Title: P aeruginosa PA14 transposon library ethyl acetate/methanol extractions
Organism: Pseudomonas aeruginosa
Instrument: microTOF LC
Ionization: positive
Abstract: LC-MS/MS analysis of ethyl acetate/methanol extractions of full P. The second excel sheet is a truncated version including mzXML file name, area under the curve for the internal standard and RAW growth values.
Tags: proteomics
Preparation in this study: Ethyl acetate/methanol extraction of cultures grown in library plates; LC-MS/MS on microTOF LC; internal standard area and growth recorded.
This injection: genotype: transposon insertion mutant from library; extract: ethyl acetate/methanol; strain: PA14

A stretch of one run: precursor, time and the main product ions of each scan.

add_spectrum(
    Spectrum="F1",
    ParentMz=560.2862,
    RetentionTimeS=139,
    data=[(245.118,10000),(169.099,2491),(141.105,1658),(246.121,1146),(120.082,761),(316.169,618),(360.189,421)]
)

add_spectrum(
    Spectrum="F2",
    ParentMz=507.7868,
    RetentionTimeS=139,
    data=[(217.122,10000),(235.118,3162),(314.176,3103),(446.212,3074),(363.181,2959),(345.178,2729),(473.222,2385),(474.205,2184),(70.062,1982),(209.107,1982)]
)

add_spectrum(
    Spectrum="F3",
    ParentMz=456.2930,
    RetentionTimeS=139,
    data=[(357.215,10000),(226.121,8276),(242.154,6343),(198.130,4827),(243.140,4619),(197.133,4558),(169.133,3882),(260.163,3306),(340.191,2546),(358.214,1992)]
)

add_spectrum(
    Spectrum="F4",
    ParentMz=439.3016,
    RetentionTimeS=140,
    data=[(211.147,10000),(326.212,5498),(183.153,5117),(229.157,4236),(98.063,1882),(213.129,1500),(314.188,1206),(346.671,1118),(72.083,1088),(86.093,1088)]
)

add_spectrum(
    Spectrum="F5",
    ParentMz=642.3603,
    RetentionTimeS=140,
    data=[(226.122,10000),(472.240,8999),(355.165,7051),(198.126,2419),(227.121,1815),(314.169,1569),(357.179,1550),(474.234,1531),(473.240,1437),(217.098,1379)]
)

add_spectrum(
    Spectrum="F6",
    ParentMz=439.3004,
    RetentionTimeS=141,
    data=[(326.213,10000),(229.159,8013),(211.146,6987),(183.153,4097),(213.126,2386),(86.097,1030),(342.140,1030),(340.691,980),(134.876,930),(342.246,854)]
)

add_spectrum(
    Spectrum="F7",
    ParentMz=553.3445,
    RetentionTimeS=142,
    data=[(229.158,10000),(212.104,4375),(211.144,2578),(440.248,2360),(309.150,2196),(195.085,2123),(325.194,2051),(184.111,1615),(441.255,1506),(167.084,1451)]
)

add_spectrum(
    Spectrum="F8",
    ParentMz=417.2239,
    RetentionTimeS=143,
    data=[(155.083,10000),(127.090,5190),(120.082,3184),(116.075,1389),(156.089,1180),(70.072,1114),(217.135,878),(128.089,682),(112.118,564),(229.145,564)]
)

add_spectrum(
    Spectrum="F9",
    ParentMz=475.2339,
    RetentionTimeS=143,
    data=[(229.157,10000),(219.082,1838),(171.077,1812),(230.158,880),(86.099,595),(126.052,535),(183.160,518),(247.084,432)]
)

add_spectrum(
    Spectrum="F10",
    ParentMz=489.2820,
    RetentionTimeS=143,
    data=[(233.132,10000),(183.152,9189),(261.126,8398),(211.148,7646),(279.137,4941),(136.080,3853),(263.142,2391),(376.188,2095),(116.072,1798),(234.135,1621)]
)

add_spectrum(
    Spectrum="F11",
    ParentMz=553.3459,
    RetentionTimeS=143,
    data=[(229.157,10000),(212.104,4163),(325.191,2081),(309.146,1359),(440.250,1304),(183.148,1223),(343.202,1027),(211.145,865),(326.185,838),(308.168,662)]
)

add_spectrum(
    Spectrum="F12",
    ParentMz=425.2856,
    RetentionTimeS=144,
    data=[(211.146,10000),(215.141,7847),(183.153,7363),(197.131,6436),(169.135,4790),(116.072,2300),(86.095,2109),(226.157,1329),(312.198,1245),(293.119,1160)]
)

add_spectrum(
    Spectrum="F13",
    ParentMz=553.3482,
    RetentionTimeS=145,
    data=[(229.157,10000),(212.105,4233),(325.190,2068),(211.146,1772),(440.251,1691),(309.149,1434),(326.180,1165),(184.113,1152),(343.199,1030),(230.159,948)]
)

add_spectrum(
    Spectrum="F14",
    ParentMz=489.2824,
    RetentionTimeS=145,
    data=[(233.132,10000),(211.147,8867),(261.127,7700),(183.153,7280),(136.079,5610),(279.137,4458),(376.190,3855),(116.074,2190),(374.207,1903),(262.128,1825)]
)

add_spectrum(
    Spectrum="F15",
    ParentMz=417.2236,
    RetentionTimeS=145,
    data=[(155.083,10000),(127.088,3813),(217.134,2206),(156.083,1919),(116.070,1415),(215.123,839),(331.712,815),(353.146,815),(335.136,792),(245.140,767)]
)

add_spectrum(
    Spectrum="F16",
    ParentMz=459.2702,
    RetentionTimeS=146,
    data=[(263.141,10000),(360.197,6431),(197.131,2781),(169.134,1757),(264.146,1757),(361.201,1506),(251.135,1216),(245.124,1062),(101.084,927),(166.089,811)]
)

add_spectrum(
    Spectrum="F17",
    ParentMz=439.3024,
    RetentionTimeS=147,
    data=[(229.157,10000),(326.208,7534),(183.151,5229),(211.146,3115),(327.213,1609),(126.059,1228),(230.158,811),(98.062,784),(70.068,726),(195.117,408)]
)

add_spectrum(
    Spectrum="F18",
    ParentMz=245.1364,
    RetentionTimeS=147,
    data=[(154.075,10000),(120.081,3728),(155.079,2896),(98.061,1930),(172.118,1514),(153.071,1118),(103.053,855),(160.090,789),(70.067,768),(131.053,768)]
)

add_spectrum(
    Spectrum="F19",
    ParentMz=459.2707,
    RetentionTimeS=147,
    data=[(263.139,10000),(360.194,8364),(169.135,4644),(197.129,2168),(361.196,1816),(70.067,1804),(264.147,1476),(195.111,1089),(348.191,1033),(205.098,806)]
)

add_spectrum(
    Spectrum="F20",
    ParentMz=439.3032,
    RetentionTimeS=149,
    data=[(229.157,10000),(326.210,8345),(183.152,4290),(211.147,2913),(70.068,1959),(327.212,1165),(86.098,1022),(230.161,859),(98.061,781),(126.055,530)]
)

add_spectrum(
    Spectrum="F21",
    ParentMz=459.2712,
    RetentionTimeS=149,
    data=[(263.141,10000),(360.196,6631),(169.136,3647),(197.130,2201),(264.144,1390),(361.197,1197),(348.193,1062),(70.069,965),(126.057,753),(195.108,753)]
)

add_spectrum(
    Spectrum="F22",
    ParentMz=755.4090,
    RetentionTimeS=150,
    data=[(229.158,10000),(212.106,8467),(440.252,7759),(441.256,2261),(184.109,1406),(343.203,1337),(413.202,1133),(230.155,923),(482.222,854),(167.084,798)]
)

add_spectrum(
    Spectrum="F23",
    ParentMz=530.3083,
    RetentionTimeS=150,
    data=[(229.158,10000),(155.085,2798),(120.083,1849),(217.132,1558),(127.088,1533),(284.139,1484),(121.085,1313),(286.179,1313),(383.228,1313),(301.184,1289)]
)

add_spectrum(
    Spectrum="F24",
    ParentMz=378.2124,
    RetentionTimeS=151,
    data=[(184.109,10000),(229.154,8076),(167.084,7749),(157.062,5962),(86.098,4917),(212.104,3901),(70.066,3572),(309.152,3076),(203.071,2856),(195.080,2830)]
)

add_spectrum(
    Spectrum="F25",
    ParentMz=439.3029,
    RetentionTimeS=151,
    data=[(326.210,10000),(229.158,8462),(183.151,7866),(211.146,7036),(327.209,1556),(70.068,937),(86.097,906),(212.148,781),(167.121,734),(230.161,718)]
)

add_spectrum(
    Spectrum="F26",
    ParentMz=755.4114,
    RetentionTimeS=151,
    data=[(229.158,10000),(212.105,9707),(440.252,9438),(230.159,1425),(316.153,1235),(527.245,1021),(213.108,947),(184.108,917),(413.200,908),(343.197,831)]
)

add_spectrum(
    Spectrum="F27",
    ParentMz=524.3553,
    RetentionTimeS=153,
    data=[(169.135,10000),(197.131,8994),(213.158,3633),(185.172,3345),(170.139,2051),(312.183,1798),(229.152,1655),(196.106,1547),(282.156,1547),(310.214,1547)]
)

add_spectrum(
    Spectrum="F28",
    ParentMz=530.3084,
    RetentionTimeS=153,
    data=[(229.158,10000),(155.083,4724),(217.138,2639),(383.234,2236),(169.135,1733),(183.158,1583),(230.155,1508),(286.185,1382),(245.130,1156),(384.219,1156)]
)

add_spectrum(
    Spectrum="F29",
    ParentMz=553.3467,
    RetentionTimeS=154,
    data=[(229.156,10000),(326.206,4734),(327.211,1763),(200.140,1445),(211.149,931),(342.151,891),(129.105,851),(197.116,792),(313.669,772),(127.063,753)]
)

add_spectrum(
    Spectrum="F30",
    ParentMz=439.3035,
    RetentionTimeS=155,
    data=[(211.147,10000),(183.152,9551),(229.158,2004),(326.209,1666),(116.073,1538),(212.147,1073),(86.099,951),(98.062,762),(184.155,709),(324.229,610)]
)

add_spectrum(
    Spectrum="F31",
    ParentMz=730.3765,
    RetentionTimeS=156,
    data=[(244.169,10000),(217.135,2273),(340.139,2159),(226.158,1385),(488.286,1331),(245.166,1177),(147.116,931),(129.103,552),(167.085,552),(459.211,501)]
)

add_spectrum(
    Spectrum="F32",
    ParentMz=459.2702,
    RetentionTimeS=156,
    data=[(360.194,10000),(263.142,9912),(197.130,4150),(364.217,1682),(264.150,1377),(98.063,1109),(169.136,1055),(245.144,912),(243.112,823),(361.196,787)]
)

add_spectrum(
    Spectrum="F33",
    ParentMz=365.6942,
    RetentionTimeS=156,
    data=[(167.085,10000),(244.168,8921),(120.083,3352),(147.113,3271),(217.136,2676),(245.164,1973),(168.075,1081),(209.118,1081),(164.075,1054),(215.086,1000)]
)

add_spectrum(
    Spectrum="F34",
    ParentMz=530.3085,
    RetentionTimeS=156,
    data=[(229.156,10000),(383.231,4387),(155.084,3572),(217.134,2844),(127.092,2551),(286.177,2322),(245.127,1467),(120.081,1288),(230.161,1262),(287.190,995)]
)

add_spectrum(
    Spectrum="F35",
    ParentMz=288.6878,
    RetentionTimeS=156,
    data=[(110.074,10000),(223.158,4692),(178.134,3662),(179.150,934),(224.173,860),(93.048,836),(125.010,811),(258.158,786),(107.060,737),(206.131,737)]
)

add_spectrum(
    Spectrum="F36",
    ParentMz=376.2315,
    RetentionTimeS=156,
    data=[(229.157,10000),(120.084,3538),(183.153,1729),(217.137,1356),(157.056,1064),(182.083,1037),(140.176,984),(208.131,984),(167.085,931),(227.161,905)]
)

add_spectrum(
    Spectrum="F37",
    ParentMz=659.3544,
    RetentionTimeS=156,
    data=[(344.185,10000),(227.101,2345),(169.100,2317),(141.106,1630),(316.173,1545),(298.155,1517),(199.110,1461),(491.246,1306),(245.120,1180),(326.214,1096)]
)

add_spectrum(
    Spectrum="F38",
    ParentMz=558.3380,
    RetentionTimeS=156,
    data=[(360.192,10000),(263.144,8735),(361.194,3093),(326.195,1774),(362.200,1283),(70.066,1019),(136.078,981),(229.123,981),(264.147,887),(472.705,755)]
)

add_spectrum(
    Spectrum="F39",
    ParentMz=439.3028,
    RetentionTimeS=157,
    data=[(183.151,10000),(211.147,9912),(229.158,3401),(212.151,1465),(326.209,1359),(116.073,1320),(70.066,1221),(184.152,984),(86.099,760),(324.230,495)]
)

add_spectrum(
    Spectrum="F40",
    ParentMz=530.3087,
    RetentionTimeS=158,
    data=[(229.157,10000),(383.234,2871),(286.175,2715),(217.133,1871),(155.083,1814),(127.090,1186),(120.084,1014),(230.161,807),(284.138,464),(337.223,457)]
)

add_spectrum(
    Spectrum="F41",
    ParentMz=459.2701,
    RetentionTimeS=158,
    data=[(263.142,10000),(360.194,9868),(70.068,3887),(197.129,2808),(126.061,2008),(169.137,1987),(361.183,1858),(264.145,1577),(170.139,1404),(364.217,1339)]
)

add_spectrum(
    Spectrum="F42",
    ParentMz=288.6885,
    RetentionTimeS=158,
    data=[(110.074,10000),(178.135,4629),(223.158,3943),(251.153,2170),(116.077,1410),(224.163,1049),(70.067,977),(96.054,832),(111.081,814),(252.156,759)]
)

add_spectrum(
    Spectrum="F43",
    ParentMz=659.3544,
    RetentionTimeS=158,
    data=[(344.182,10000),(227.103,3508),(169.099,3164),(141.103,1958),(199.110,1797),(345.188,1561),(229.117,1194),(491.251,1119),(316.166,1108),(245.126,740)]
)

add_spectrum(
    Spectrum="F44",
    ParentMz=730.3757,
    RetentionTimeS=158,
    data=[(244.165,10000),(730.377,2490),(245.172,1868),(230.157,1674),(167.081,1556),(363.681,1517),(192.100,1439),(422.185,1362),(326.187,1323),(138.048,1245)]
)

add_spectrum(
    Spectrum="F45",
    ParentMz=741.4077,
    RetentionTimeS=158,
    data=[(230.116,10000),(484.293,7305),(365.222,7104),(512.288,6118),(337.224,3552),(183.152,2637),(240.171,2578),(245.133,2421),(485.296,2092),(217.140,2078)]
)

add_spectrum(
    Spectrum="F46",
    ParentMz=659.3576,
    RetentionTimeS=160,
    data=[(344.185,10000),(227.104,3086),(169.099,2544),(199.110,1908),(141.104,1587),(229.118,1329),(316.167,1133),(345.186,1098),(491.251,888),(120.082,763)]
)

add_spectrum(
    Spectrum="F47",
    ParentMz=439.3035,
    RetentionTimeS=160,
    data=[(183.151,10000),(211.145,9194),(326.211,3503),(229.157,2454),(86.099,1489),(327.215,1001),(212.145,793),(70.065,696),(230.147,623),(116.077,586)]
)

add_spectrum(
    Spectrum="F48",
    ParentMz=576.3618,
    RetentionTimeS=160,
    data=[(223.156,10000),(183.148,5913),(211.148,4839),(251.154,4089),(178.133,2207),(326.205,1721),(461.296,1538),(576.354,1093),(224.163,1073),(290.190,830)]
)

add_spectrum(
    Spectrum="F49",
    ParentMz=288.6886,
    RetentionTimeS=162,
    data=[(110.074,10000),(223.158,4614),(178.134,4214),(179.136,1382),(251.153,1371),(224.159,1349),(116.069,1204),(70.062,870),(206.130,781),(221.155,669)]
)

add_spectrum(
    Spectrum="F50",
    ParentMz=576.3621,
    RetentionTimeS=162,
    data=[(223.158,10000),(251.151,9287),(183.152,8384),(211.149,7754),(326.207,3206),(178.134,2849),(461.284,2686),(229.159,2164),(110.070,2054),(224.160,1891)]
)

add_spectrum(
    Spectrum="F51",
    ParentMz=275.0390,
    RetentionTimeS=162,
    data=[(123.014,10000),(112.026,6154),(142.974,4743),(247.037,4489),(127.970,4232),(179.033,4104),(231.059,4104),(156.082,3975),(272.169,3975),(140.969,3846)]
)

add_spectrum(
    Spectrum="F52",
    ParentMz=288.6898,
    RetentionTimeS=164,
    data=[(110.074,10000),(178.134,7783),(223.156,7739),(116.074,3679),(251.150,2700),(70.067,2423),(179.136,1781),(224.167,1562),(93.045,1328),(107.066,1080)]
)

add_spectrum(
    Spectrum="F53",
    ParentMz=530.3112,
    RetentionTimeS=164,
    data=[(229.156,10000),(155.083,3909),(383.234,2825),(217.133,2068),(286.181,1619),(230.164,1571),(127.087,1025),(384.241,756),(183.149,737),(252.136,659)]
)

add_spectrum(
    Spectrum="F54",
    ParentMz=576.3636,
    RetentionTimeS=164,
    data=[(251.152,10000),(223.158,9614),(183.149,8096),(211.145,7197),(326.211,6812),(178.134,2339),(110.074,1980),(217.136,1543),(224.156,1439),(252.153,1388)]
)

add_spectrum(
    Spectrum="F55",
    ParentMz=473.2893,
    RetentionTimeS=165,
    data=[(229.158,10000),(217.134,4009),(376.223,2004),(245.129,1713),(120.082,1109),(183.159,875),(357.109,817),(222.021,778),(230.157,739),(136.070,681)]
)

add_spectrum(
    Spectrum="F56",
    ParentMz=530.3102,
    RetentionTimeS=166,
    data=[(229.156,10000),(155.083,4512),(127.089,2183),(120.085,2114),(230.161,1750),(286.177,1306),(383.232,1298),(217.135,963),(302.147,757),(70.068,732)]
)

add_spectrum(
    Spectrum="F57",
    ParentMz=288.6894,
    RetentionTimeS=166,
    data=[(110.074,10000),(223.158,5435),(178.136,4551),(116.071,2837),(251.156,2571),(183.151,1124),(224.162,1124),(95.063,991),(111.077,763),(234.130,763)]
)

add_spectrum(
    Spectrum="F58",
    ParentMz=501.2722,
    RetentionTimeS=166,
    data=[(230.116,10000),(183.150,4832),(155.083,3970),(337.227,3955),(213.087,3840),(229.098,3066),(245.128,2832),(261.131,2205),(365.219,2043),(136.077,2029)]
)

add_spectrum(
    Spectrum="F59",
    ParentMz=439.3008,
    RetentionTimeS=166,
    data=[(229.155,10000),(326.212,8589),(183.147,2837),(98.063,2172),(327.210,1644),(184.153,1213),(211.143,1194),(324.221,783),(217.137,763),(230.152,685)]
)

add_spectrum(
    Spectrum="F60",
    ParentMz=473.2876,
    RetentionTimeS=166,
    data=[(229.156,10000),(217.137,3630),(218.136,1729),(183.155,1456),(247.053,1284),(245.127,1037),(159.091,938),(366.689,938),(247.163,889),(70.067,815)]
)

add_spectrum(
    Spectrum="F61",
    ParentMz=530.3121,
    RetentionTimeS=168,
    data=[(229.158,10000),(155.084,2964),(127.090,2379),(230.159,1082),(302.152,503),(120.083,501),(284.142,493)]
)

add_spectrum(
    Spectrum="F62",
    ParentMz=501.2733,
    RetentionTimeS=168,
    data=[(230.116,10000),(245.131,3030),(337.232,2810),(155.083,2500),(183.150,2367),(233.133,2080),(136.078,1969),(301.192,1681),(213.095,1593),(252.138,1593)]
)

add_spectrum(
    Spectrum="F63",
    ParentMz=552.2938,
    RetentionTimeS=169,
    data=[(439.196,10000),(296.146,1664),(440.199,1345),(342.130,1151),(229.158,991),(438.206,850),(325.149,832),(391.195,779),(301.106,761),(355.197,726)]
)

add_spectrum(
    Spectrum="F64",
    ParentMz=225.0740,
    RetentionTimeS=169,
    data=[(179.064,10000),(207.057,5020),(197.071,961),(153.054,854),(208.058,818),(180.070,783),(129.047,747),(172.057,659),(152.050,623),(178.031,551)]
)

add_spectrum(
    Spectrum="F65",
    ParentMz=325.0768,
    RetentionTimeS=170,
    data=[(190.034,10000),(146.029,9766),(172.045,6548),(120.046,2864),(144.051,2744),(220.070,2313),(97.012,1765),(168.059,1569),(173.042,1333),(229.116,1294)]
)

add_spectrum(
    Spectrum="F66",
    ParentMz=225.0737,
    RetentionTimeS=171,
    data=[(179.063,10000),(207.057,4282),(180.063,3728),(152.051,1511),(225.077,1284),(197.074,831),(105.045,655),(171.039,630),(153.058,579),(209.052,579)]
)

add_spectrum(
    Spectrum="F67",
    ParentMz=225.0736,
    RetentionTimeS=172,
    data=[(179.062,10000),(207.060,3228),(180.064,2791),(197.071,1682),(225.074,1340),(170.056,821),(153.045,780),(116.989,520),(178.042,438)]
)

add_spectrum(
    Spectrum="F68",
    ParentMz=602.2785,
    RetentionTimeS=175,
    data=[(217.136,10000),(245.132,3389),(70.066,2356),(340.134,2163),(116.074,1947),(360.197,1587),(341.143,1562),(167.082,1370),(386.055,1202),(246.131,1130)]
)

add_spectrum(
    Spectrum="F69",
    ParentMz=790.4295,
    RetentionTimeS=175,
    data=[(383.228,10000),(229.158,4976),(286.178,3689),(530.298,3333),(233.134,2251),(384.236,2148),(790.420,1760),(136.076,1608),(155.082,1556),(270.143,1472)]
)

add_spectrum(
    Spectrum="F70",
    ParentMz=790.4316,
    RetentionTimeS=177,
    data=[(383.232,10000),(229.155,6841),(261.129,1688),(155.082,1411),(530.299,1313),(384.229,1036),(233.131,948),(399.204,928),(70.067,908),(390.180,800)]
)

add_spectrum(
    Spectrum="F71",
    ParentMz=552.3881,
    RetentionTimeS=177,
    data=[(229.155,10000),(211.145,4890),(183.148,4714),(230.154,2280),(324.235,1644),(342.241,1644),(325.240,1426),(70.069,1338),(415.687,921),(212.150,833)]
)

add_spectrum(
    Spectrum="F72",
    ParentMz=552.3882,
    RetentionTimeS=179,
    data=[(229.156,10000),(211.146,5479),(183.152,4880),(324.228,1247),(230.157,1063),(212.146,676),(86.099,536),(439.291,465),(120.084,421)]
)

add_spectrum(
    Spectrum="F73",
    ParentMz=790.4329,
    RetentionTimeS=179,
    data=[(383.230,10000),(229.155,5142),(261.126,3076),(286.176,2898),(408.188,2279),(384.226,1737),(233.125,1416),(230.160,1327),(155.078,1228),(530.293,1183)]
)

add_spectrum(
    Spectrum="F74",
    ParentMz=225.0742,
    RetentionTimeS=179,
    data=[(179.062,10000),(207.056,6489),(197.072,1365),(180.063,943),(181.075,757),(152.055,608)]
)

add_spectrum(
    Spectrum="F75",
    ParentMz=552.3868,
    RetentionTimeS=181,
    data=[(229.155,10000),(211.148,6675),(183.152,2627),(86.098,1993),(230.160,1917),(324.226,1638),(212.149,1283),(296.237,1097),(255.169,788),(306.215,788)]
)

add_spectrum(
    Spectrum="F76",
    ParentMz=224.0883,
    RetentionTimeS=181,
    data=[(179.062,10000),(207.058,3809),(180.066,1870),(181.076,1713),(197.072,916),(208.066,640),(152.053,627),(153.051,458),(171.059,420)]
)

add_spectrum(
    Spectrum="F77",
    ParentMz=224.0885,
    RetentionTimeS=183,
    data=[(179.062,10000),(207.055,2211),(180.063,1509),(181.077,984),(152.050,934),(197.074,763),(153.048,641),(170.062,481),(208.059,464),(171.058,420)]
)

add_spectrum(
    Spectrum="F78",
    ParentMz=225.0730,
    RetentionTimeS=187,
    data=[(179.061,10000),(207.057,5312),(180.065,1509),(153.046,895),(197.073,854),(178.030,641),(152.055,534),(105.071,481),(216.068,481),(77.035,467)]
)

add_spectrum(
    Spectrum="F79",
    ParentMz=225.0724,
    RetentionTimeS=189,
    data=[(179.062,10000),(207.057,3462),(180.064,2250),(178.034,1941),(152.048,1360),(208.066,1335),(171.055,532),(150.033,482),(153.043,470),(197.071,433)]
)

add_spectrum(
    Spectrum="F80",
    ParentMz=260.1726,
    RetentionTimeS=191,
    data=[(175.063,10000),(186.090,3475),(159.070,3193),(147.072,1989),(162.056,1877),(188.073,1792),(189.073,1233),(173.076,1121),(148.065,1036),(183.071,1036)]
)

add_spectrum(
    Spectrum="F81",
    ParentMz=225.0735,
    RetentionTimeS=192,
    data=[(179.061,10000),(207.056,3115),(208.063,1102),(153.047,942),(180.064,913),(197.076,913),(171.047,754),(170.056,681),(152.047,609),(182.082,507)]
)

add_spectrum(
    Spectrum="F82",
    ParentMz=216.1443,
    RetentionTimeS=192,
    data=[(159.070,10000),(216.141,7510),(160.072,1213),(158.062,1151),(174.080,941),(131.068,627),(172.080,523),(186.095,502),(173.081,481),(153.071,460)]
)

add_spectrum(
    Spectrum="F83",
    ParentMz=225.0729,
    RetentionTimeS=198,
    data=[(179.062,10000),(207.058,3640),(180.064,2489),(197.072,1059),(152.052,758),(153.045,735),(170.062,723),(208.063,630)]
)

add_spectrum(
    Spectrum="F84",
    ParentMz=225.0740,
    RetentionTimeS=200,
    data=[(179.063,10000),(207.058,3684),(180.066,1373),(171.057,681),(152.051,620),(197.074,541),(208.062,518),(153.050,461)]
)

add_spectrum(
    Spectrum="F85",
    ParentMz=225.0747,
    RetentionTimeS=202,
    data=[(179.062,10000),(207.059,2944),(180.063,1730),(152.054,895),(197.072,888),(208.061,608),(153.048,541),(171.056,515)]
)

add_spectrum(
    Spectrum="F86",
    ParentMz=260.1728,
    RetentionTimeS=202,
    data=[(175.065,10000),(186.095,3469),(159.069,3426),(147.070,2810),(258.151,2596),(146.062,2299),(188.069,1809),(176.071,1767),(162.060,1681),(172.076,1235)]
)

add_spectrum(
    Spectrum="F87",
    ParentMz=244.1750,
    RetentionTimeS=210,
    data=[(159.070,10000),(172.081,3868),(146.057,2782),(160.075,2736),(75.876,2170),(147.058,2029),(184.080,1981),(141.864,1557),(130.070,1416),(173.085,1416)]
)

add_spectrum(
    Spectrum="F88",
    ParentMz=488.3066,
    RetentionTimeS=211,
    data=[(413.260,10000),(234.863,7282),(470.289,7143),(411.150,4428),(190.030,4286),(261.172,4143),(218.087,3998),(241.187,3998),(366.275,3998),(486.244,3571)]
)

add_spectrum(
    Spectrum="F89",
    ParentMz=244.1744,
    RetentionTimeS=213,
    data=[(172.076,10000),(159.071,9263),(184.079,7340),(242.156,6699),(186.079,4864),(173.085,4403),(147.067,3670),(167.803,3393),(185.088,3393),(160.068,3303)]
)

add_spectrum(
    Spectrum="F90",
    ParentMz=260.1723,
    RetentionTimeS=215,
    data=[(175.066,10000),(159.071,3758),(147.070,2316),(188.074,2116),(172.080,1927),(186.091,1708),(176.070,1538),(242.158,1442),(162.058,1271),(189.076,1186)]
)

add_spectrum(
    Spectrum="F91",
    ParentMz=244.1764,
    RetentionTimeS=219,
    data=[(159.068,10000),(172.075,2899),(242.156,2726),(160.074,2252),(184.075,2016),(186.088,1497),(175.065,1182),(173.080,1087),(185.076,1024),(158.067,977)]
)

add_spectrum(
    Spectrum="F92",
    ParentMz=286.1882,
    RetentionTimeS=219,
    data=[(286.184,10000),(270.188,5132),(159.071,3306),(184.078,2593),(160.074,2301),(172.082,1852),(198.092,1641),(175.060,1164),(117.058,1058),(282.928,979)]
)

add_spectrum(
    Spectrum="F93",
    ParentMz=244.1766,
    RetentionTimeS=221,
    data=[(159.070,10000),(172.079,4122),(242.155,2579),(184.079,1895),(185.088,1660),(160.070,1016),(174.082,820),(130.067,723),(186.090,703),(199.000,683)]
)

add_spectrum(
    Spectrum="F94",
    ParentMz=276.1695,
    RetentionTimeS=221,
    data=[(274.180,10000),(175.064,6284),(188.072,2678),(186.087,1394),(258.155,1066),(176.072,847),(200.107,820),(160.082,710),(174.078,710),(198.083,710)]
)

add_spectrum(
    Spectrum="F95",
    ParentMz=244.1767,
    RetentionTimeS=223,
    data=[(159.069,10000),(172.077,3064),(242.149,2694),(175.066,1403),(160.071,1292),(173.089,978),(184.074,923),(185.085,904),(104.067,701),(198.095,683)]
)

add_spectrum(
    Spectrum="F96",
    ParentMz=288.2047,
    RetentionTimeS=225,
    data=[(270.187,10000),(159.072,3127),(184.077,1444),(286.184,1166),(158.061,1104),(271.190,1060),(172.077,1028),(186.092,889),(173.086,555),(183.073,511)]
)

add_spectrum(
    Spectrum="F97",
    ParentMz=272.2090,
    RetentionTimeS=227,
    data=[(270.187,10000),(159.071,7128),(184.077,5591),(185.085,3974),(172.077,3472),(173.086,2817),(160.075,1799),(146.062,1227),(187.097,1157),(198.094,1018)]
)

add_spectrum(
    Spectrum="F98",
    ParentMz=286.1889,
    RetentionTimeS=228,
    data=[(159.071,10000),(184.073,6772),(198.096,4795),(270.188,4742),(172.069,4272),(176.072,3544),(199.096,3230),(186.092,3179),(160.071,3126),(175.063,2814)]
)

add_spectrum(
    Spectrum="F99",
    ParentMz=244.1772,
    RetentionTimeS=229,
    data=[(184.077,10000),(159.070,9668),(242.155,7626),(172.077,7463),(185.082,5544),(198.090,2685),(160.071,2426),(186.084,2067),(173.081,1226),(175.065,1102)]
)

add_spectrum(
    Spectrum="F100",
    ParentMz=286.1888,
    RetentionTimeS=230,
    data=[(159.073,10000),(184.077,6373),(198.093,6275),(183.072,5686),(146.061,5539),(172.075,3333),(132.045,3039),(171.068,3039),(158.067,2941),(186.060,2892)]
)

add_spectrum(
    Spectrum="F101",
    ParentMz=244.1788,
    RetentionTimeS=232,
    data=[(159.070,10000),(172.076,4709),(160.072,1682),(173.082,1161),(130.066,602),(158.061,595)]
)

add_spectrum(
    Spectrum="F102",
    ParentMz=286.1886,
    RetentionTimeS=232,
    data=[(159.069,10000),(198.090,7117),(284.207,6505),(175.064,6076),(183.064,5892),(184.077,5031),(158.062,4908),(146.060,4663),(162.057,3804),(173.086,3620)]
)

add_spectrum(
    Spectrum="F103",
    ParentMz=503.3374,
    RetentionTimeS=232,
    data=[(244.168,10000),(260.169,3594),(245.175,2188),(317.143,938),(261.166,911),(153.133,781),(190.125,677),(264.007,625),(461.187,521),(257.788,495)]
)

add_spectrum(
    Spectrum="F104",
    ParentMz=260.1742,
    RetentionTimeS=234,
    data=[(175.065,10000),(159.069,3506),(188.073,2368),(162.056,1539),(186.090,1385),(146.060,1314),(147.071,1307),(172.077,1230),(176.071,1009),(189.076,805)]
)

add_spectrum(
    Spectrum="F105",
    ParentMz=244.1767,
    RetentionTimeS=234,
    data=[(159.072,10000),(172.077,6616),(186.057,6082),(173.085,3739),(185.085,2433),(160.067,2344),(175.062,2315),(200.065,1841),(176.068,1336),(130.063,1098)]
)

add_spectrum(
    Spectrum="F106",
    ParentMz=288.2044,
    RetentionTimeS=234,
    data=[(286.180,10000),(175.065,4817),(159.071,2748),(176.074,2696),(184.080,2381),(160.076,2147),(172.077,2016),(198.091,1858),(158.057,1570),(162.060,1152)]
)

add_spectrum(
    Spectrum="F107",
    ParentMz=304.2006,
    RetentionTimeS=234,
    data=[(286.182,10000),(159.069,2671),(184.075,2274),(287.179,2274),(185.080,1600),(176.070,1270),(183.066,1192),(198.091,894),(199.097,706),(302.181,684)]
)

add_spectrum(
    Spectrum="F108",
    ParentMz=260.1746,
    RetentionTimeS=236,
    data=[(159.071,10000),(175.065,9298),(186.093,5654),(162.056,3403),(172.077,3395),(188.074,1966),(147.069,1944),(158.062,1910),(176.070,1843),(146.061,1347)]
)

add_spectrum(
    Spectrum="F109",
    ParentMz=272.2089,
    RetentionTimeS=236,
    data=[(270.185,10000),(159.069,9231),(184.077,5544),(172.076,4589),(185.084,2090),(160.073,1471),(168.082,1284),(186.094,1169),(173.079,1019),(198.093,895)]
)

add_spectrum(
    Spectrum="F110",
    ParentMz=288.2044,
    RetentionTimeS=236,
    data=[(286.179,10000),(159.069,6479),(172.078,6024),(186.059,3940),(175.064,2955),(198.090,2576),(162.058,2539),(184.077,2160),(226.123,1933),(158.050,1819)]
)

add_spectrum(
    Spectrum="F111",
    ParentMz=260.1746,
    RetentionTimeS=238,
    data=[(159.070,10000),(175.065,9785),(186.092,4691),(162.057,2527),(172.078,2435),(188.073,2252),(147.070,1829),(158.062,1615),(176.067,1505),(146.062,1459)]
)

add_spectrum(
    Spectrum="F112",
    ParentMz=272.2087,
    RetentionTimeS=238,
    data=[(270.187,10000),(159.070,8153),(184.078,6455),(172.076,5215),(185.083,3165),(168.084,1463),(160.074,1455),(173.085,1042),(175.066,962),(186.091,898)]
)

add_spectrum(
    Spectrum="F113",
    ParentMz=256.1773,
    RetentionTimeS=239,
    data=[(175.063,10000),(159.069,7021),(186.057,5137),(172.075,4863),(188.070,2705),(146.059,2671),(147.069,2329),(184.076,2227),(174.059,2054),(190.838,1918)]
)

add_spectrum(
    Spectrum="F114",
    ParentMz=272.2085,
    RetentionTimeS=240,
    data=[(184.077,10000),(270.187,9597),(159.071,8855),(185.084,5790),(172.077,4813),(186.090,3426),(173.083,1626),(168.086,1437),(160.077,1049),(175.067,947)]
)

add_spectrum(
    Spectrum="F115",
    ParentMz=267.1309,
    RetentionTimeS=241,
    data=[(185.082,10000),(184.078,8696),(159.069,7012),(168.083,3586),(198.089,2935),(210.131,2119),(186.097,2065),(183.064,1740),(110.980,1631),(181.086,1467)]
)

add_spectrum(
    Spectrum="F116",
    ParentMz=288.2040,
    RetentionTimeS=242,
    data=[(288.200,10000),(286.182,4792),(175.063,4448),(159.070,3857),(160.077,1747),(188.071,1685),(184.075,1611),(198.093,1611),(172.074,1122),(183.072,1122)]
)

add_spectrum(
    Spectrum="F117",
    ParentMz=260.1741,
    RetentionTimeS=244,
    data=[(175.066,10000),(188.073,2345),(147.070,1745),(146.062,1654),(176.069,1223),(189.079,517),(186.057,437),(159.068,409)]
)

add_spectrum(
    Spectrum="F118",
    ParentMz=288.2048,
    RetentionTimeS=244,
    data=[(286.182,10000),(175.066,7381),(159.069,6754),(198.091,4470),(186.068,3110),(162.062,2894),(188.074,2775),(172.078,2696),(176.067,1929),(158.063,1497)]
)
